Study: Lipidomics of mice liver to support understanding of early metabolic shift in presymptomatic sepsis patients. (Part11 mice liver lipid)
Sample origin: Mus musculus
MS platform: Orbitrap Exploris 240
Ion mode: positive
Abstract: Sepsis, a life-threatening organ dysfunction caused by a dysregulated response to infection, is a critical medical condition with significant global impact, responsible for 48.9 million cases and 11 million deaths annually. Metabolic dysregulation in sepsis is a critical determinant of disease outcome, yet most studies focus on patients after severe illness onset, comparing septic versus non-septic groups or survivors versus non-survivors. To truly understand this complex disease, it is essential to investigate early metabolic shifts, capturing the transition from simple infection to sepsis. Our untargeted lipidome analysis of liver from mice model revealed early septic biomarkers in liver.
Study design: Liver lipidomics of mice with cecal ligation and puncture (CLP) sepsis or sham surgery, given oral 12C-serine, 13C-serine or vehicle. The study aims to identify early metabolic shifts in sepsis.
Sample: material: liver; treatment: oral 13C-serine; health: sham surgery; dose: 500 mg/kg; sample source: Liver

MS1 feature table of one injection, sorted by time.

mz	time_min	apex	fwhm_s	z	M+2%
662.832	13.83	1.3e5	11	-	-
1292.239	13.84	1.4e6	4	1	-
1232.272	13.84	1.2e6	5	1	-
832.664	13.84	1.2e6	4	1	27
810.682	13.84	1.1e6	4	1	23
842.663	13.84	5.2e5	5	1	-
1086.160	13.84	5.0e5	3	1	106
1279.223	13.84	4.7e5	3	1	67
1131.350	13.84	4.2e5	3	-	-
1204.239	13.84	3.4e5	5	1	100
1278.223	13.84	3.4e5	5	-	-
1242.180	13.84	2.9e5	5	-	-
1144.223	13.84	2.5e5	3	-	-
639.638	13.84	2.5e5	3	1	-
1142.222	13.84	2.1e5	3	1	-
1218.253	13.84	2.0e5	5	1	99
848.638	13.84	1.8e5	3	-	-
778.915	13.84	1.7e5	14	-	-
1257.106	13.84	1.5e5	6	1	-
1079.286	13.84	1.4e5	3	-	-
864.526	13.84	1.4e5	9	-	-
1074.287	13.85	9.1e5	4	-	-
666.603	13.85	8.3e5	3	1	-
1264.206	13.85	5.3e5	4	1	105
681.623	13.85	2.9e5	4	-	-
978.833	13.85	1.8e5	5	-	-
922.771	13.85	1.7e5	7	-	-
701.525	13.85	1.6e5	15	-	-
796.581	13.85	1.6e5	7	1	-
685.517	13.86	8.3e5	4	1	14
806.648	13.86	8.2e5	4	1	24
784.667	13.86	7.5e5	4	1	21
950.802	13.86	3.1e5	6	1	-
692.619	13.86	3.0e5	4	1	-
816.702	13.86	2.5e5	4	-	-
1445.383	13.86	2.1e5	3	1	71
694.634	13.86	1.9e5	3	-	-
955.758	13.86	1.7e5	5	-	-
756.636	13.86	1.4e5	5	-	-
927.727	13.86	1.4e5	5	1	-
706.634	13.87	2.2e5	3	-	-
1054.221	13.87	2.0e5	3	1	75
1082.255	13.88	4.8e5	3	1	95
698.255	13.89	8.6e5	5	1	53
691.671	13.89	2.1e5	3	-	-
426.342	13.89	1.5e5	15	-	-
923.773	13.89	1.4e5	5	-	-
693.687	13.90	1.4e6	4	1	-
684.570	13.90	1.2e6	3	1	-
705.688	13.90	6.5e5	3	1	-
827.700	13.90	2.9e5	4	1	-
701.409	13.91	6.1e5	30	1	-
658.553	13.91	5.2e5	5	1	-
1444.256	13.91	3.5e5	10	-	-
344.228	13.91	1.6e5	20	-	-
224.956	13.91	1.5e5	32	-	-
664.457	13.92	1.3e6	63	-	-
602.587	13.92	1.3e6	4	1	-
1074.287	13.92	1.2e6	5	1	-
685.436	13.92	1.1e6	58	-	-
203.086	13.92	1.0e6	4	-	-
723.531	13.92	9.6e5	67	-	-
1221.163	13.92	7.5e5	3	-	-
1247.357	13.92	4.6e5	4	-	-
359.028	13.92	3.7e5	3	-	-
1187.310	13.92	3.0e5	3	-	-
268.978	13.92	3.0e5	3	-	-
626.234	13.92	3.0e5	6	-	-
350.892	13.92	3.0e5	16	-	-
1102.318	13.92	2.8e5	5	-	-
1261.372	13.93	1.3e6	3	-	-
1242.274	13.93	1.2e6	3	1	58
1132.347	13.93	9.4e5	3	1	46
1130.350	13.93	7.9e5	5	1	-
1117.242	13.93	6.5e5	3	1	78
1116.243	13.93	5.1e5	4	-	-
1174.305	13.93	3.5e5	3	-	-
1178.290	13.93	3.1e5	3	-	-
1172.307	13.93	3.1e5	4	-	-
686.203	13.93	3.0e5	5	-	-
610.184	13.93	3.0e5	32	-	-
512.416	13.93	3.0e5	22	-	-
576.535	13.93	2.9e5	10	-	-
355.070	13.93	2.8e5	5	-	-
716.437	13.93	2.8e5	8	-	-
1331.225	13.93	2.8e5	7	-	-
424.363	13.93	2.6e5	10	-	-
227.449	13.93	2.5e5	5	-	-
371.101	13.93	2.5e5	7	-	-
1311.194	13.93	2.1e5	5	-	-
869.147	13.93	1.9e5	5	-	-
1328.225	13.95	1.1e6	8	-	-
1241.273	13.95	7.8e5	4	-	-
1190.313	13.95	7.4e5	5	1	85
1134.254	13.95	7.4e5	5	1	90
751.561	13.95	3.8e5	8	-	-
537.535	13.95	2.7e5	36	-	-
452.395	13.95	2.5e5	7	-	-
774.566	13.95	2.1e5	5	-	-
269.226	13.96	1.4e6	5	1	-
823.666	13.96	5.5e5	5	1	-
715.675	13.96	3.7e5	3	1	-
1382.288	13.96	3.6e5	8	1	-
299.062	13.96	2.6e5	5	-	-
828.650	13.97	1.1e6	4	1	24
564.644	13.97	1.0e6	4	1	-
1237.178	13.97	8.5e5	4	-	-
833.605	13.97	8.2e5	3	1	-
1326.227	13.97	7.9e5	6	1	-
1068.365	13.97	7.0e5	3	1	100
1292.240	13.97	4.9e5	3	-	-
1330.224	13.97	4.5e5	7	-	-
856.681	13.97	4.2e5	3	-	-
1240.174	13.97	4.1e5	3	1	-
849.579	13.97	3.7e5	3	1	-
1385.289	13.97	3.0e5	9	1	-
765.577	13.97	2.8e5	17	-	-
885.715	13.97	2.7e5	3	-	-
1101.396	13.97	2.3e5	3	-	-
1445.256	13.97	2.1e5	7	-	-
938.303	13.97	2.0e5	3	-	-
424.897	13.97	1.8e5	14	-	-
1354.254	13.97	1.6e5	4	-	-
1056.276	13.98	1.3e6	3	1	97
818.225	13.98	6.4e5	3	1	76
1082.368	13.98	4.6e5	3	1	79
1081.361	13.98	3.6e5	3	-	-
1112.338	13.98	3.4e5	3	1	85
1442.256	13.98	2.3e5	3	1	-
706.495	13.98	2.1e5	13	-	-
871.700	13.98	2.1e5	3	-	-
760.222	13.98	1.9e5	4	-	-
781.584	13.98	1.7e5	3	-	-
936.568	13.98	1.4e5	12	-	-
936.749	13.98	1.3e5	8	-	-
664.588	13.99	4.0e5	4	1	-
1389.193	13.99	3.6e5	5	1	48
669.543	13.99	3.3e5	4	-	-
1323.323	13.99	1.9e5	12	-	-
685.516	13.99	1.9e5	3	-	-
611.185	13.99	1.4e5	12	-	-
600.468	13.99	1.3e5	14	-	-
860.326	14.00	7.7e5	3	-	-
861.327	14.00	6.8e5	3	1	41
631.528	14.01	2.0e5	4	-	-
776.652	14.02	3.0e5	5	1	-
1140.734	14.02	2.9e5	4	1	42
1203.225	14.02	2.0e5	3	-	-
1067.644	14.02	1.9e5	3	1	-
1202.224	14.02	1.5e5	3	-	-
521.328	14.02	1.3e5	9	-	-
1075.288	14.03	1.2e6	5	1	-
1074.287	14.03	1.0e6	5	-	-
802.667	14.03	9.3e5	5	1	19
1130.349	14.03	7.3e5	5	1	97
1204.238	14.03	6.9e5	4	1	97
1218.253	14.03	3.9e5	5	1	-
1102.318	14.03	3.7e5	4	1	85
1078.284	14.03	3.7e5	5	-	-
1079.237	14.03	2.2e5	4	1	96
1116.335	14.03	1.9e5	6	1	86
1095.217	14.03	1.7e5	3	1	106
1197.139	14.03	1.6e5	4	1	101
681.541	14.03	1.6e5	3	-	-
759.226	14.03	1.4e5	13	-	-
1217.235	14.03	1.3e5	3	-	-
593.598	14.04	5.9e5	5	1	-
666.687	14.04	5.4e5	6	1	-
615.580	14.04	2.2e5	4	-	-
742.596	14.04	2.0e5	3	-	-
747.553	14.04	1.6e5	5	-	-
966.228	14.05	1.8e5	3	1	81
828.686	14.05	1.5e5	5	1	-
672.596	14.07	1.9e5	3	-	-
677.548	14.08	3.6e5	4	1	-
587.423	14.08	2.7e5	5	-	-
693.522	14.08	2.1e5	3	-	-
548.460	14.09	4.8e5	5	1	-
666.640	14.09	2.6e5	5	1	-
707.702	14.10	8.8e5	5	1	15
616.603	14.10	7.1e5	4	1	-
688.623	14.10	2.1e5	6	1	-
1190.313	14.10	2.0e5	6	-	-
758.605	14.10	1.9e5	5	1	-
693.687	14.10	1.6e5	3	-	-
852.684	14.10	1.4e5	5	1	-
740.554	14.10	1.3e5	13	-	-
1173.306	14.11	1.3e6	4	1	60
1172.305	14.11	1.1e6	4	-	-
1144.272	14.11	4.6e5	4	1	99
672.567	14.11	3.8e5	4	1	-
1158.282	14.11	3.4e5	4	1	100
1134.255	14.11	2.7e5	5	-	-
1263.359	14.11	1.6e5	3	1	-
1157.268	14.11	1.4e5	5	-	-
608.598	14.12	1.2e6	4	1	-
1329.226	14.12	6.0e5	10	-	-
590.587	14.12	4.7e5	3	1	-
681.687	14.12	3.5e5	5	1	-
1207.303	14.12	3.3e5	3	1	76
